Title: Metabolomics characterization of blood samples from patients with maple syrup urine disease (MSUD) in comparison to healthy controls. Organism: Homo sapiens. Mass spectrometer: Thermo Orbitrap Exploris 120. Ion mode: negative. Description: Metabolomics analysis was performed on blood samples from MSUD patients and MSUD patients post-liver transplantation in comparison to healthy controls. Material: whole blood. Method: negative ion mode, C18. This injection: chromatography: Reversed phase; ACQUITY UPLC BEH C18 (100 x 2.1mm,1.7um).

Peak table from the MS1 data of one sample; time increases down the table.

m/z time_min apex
329.233 6.75 3.0e5
99.019 6.75 3.0e5
845.565 6.76 3.2e5
131.034 6.77 3.2e5
165.978 6.77 3.2e5
115.924 6.77 4.7e5
750.528 6.77 4.5e5
165.019 6.78 7.1e5
257.212 6.78 3.0e5
741.502 6.78 2.9e5
115.915 6.79 5.0e5
334.223 6.79 3.7e5
134.046 6.79 3.3e5
115.925 6.80 5.0e5
145.050 6.81 3.8e5
102.937 6.81 3.5e5
465.303 6.82 7.3e5
179.946 6.82 3.4e5
104.953 6.83 3.8e6
158.967 6.83 7.0e5
115.915 6.83 4.6e5
197.797 6.83 3.5e5
135.920 6.84 3.4e6
180.841 6.84 3.1e5
181.837 6.85 2.8e6
222.085 6.85 3.8e5
686.475 6.85 3.6e5
247.890 6.85 3.2e5
170.854 6.85 3.0e5
158.982 6.85 7.2e5
171.831 6.85 4.3e5
132.894 6.85 2.9e5
101.923 6.86 4.0e5
164.897 6.86 3.4e5
213.889 6.86 2.9e5
117.918 6.87 2.8e6
343.741 6.87 3.2e5
225.222 6.87 3.1e5
144.066 6.87 3.0e5
183.834 6.88 1.0e6
134.887 6.88 3.3e5
131.915 6.89 7.9e5
126.030 6.89 6.2e5
762.506 6.89 4.4e5
103.039 6.91 3.5e5
177.949 6.92 9.9e5
158.982 6.93 6.8e5
132.867 6.93 3.0e6
100.925 6.93 1.4e6
158.939 6.93 1.4e6
720.496 6.93 1.3e6
146.958 6.93 8.0e5
129.018 6.93 3.8e5
113.988 6.93 3.7e5
734.533 6.93 3.6e5
180.841 6.93 3.3e5
158.967 6.94 6.9e5
119.923 6.95 5.2e5
341.179 6.96 3.4e5
97.930 6.97 7.1e5
102.931 6.97 6.9e5
764.523 6.97 6.6e5
115.925 6.97 5.6e5
773.530 6.97 3.4e5
738.507 6.97 5.1e5
772.526 6.97 3.2e5
746.512 6.98 1.8e6
158.982 7.01 7.2e5
115.924 7.01 4.7e5
405.819 7.01 2.9e5
115.897 7.01 1.2e6
80.988 7.01 6.7e5
277.874 7.01 3.2e5
347.860 7.02 5.0e5
714.507 7.03 8.6e5
324.835 7.03 5.1e5
213.889 7.03 3.1e5
115.943 7.05 1.1e6
688.490 7.05 4.1e5
740.523 7.05 3.9e5
198.032 7.05 3.0e5
146.970 7.06 6.9e5
239.858 7.06 5.2e5
134.900 7.06 3.8e5
116.905 7.06 3.3e5
244.876 7.06 3.1e5
146.972 7.07 8.0e5
158.982 7.07 7.2e5
115.924 7.07 5.1e5
146.981 7.07 3.3e5
161.913 7.08 2.7e6
150.889 7.08 4.3e5
259.901 7.08 3.1e5
132.899 7.09 3.1e6
200.858 7.09 1.6e6
134.896 7.09 1.3e6
748.527 7.09 1.1e6
117.924 7.09 8.8e5
819.515 7.09 4.3e5
115.914 7.09 4.0e5
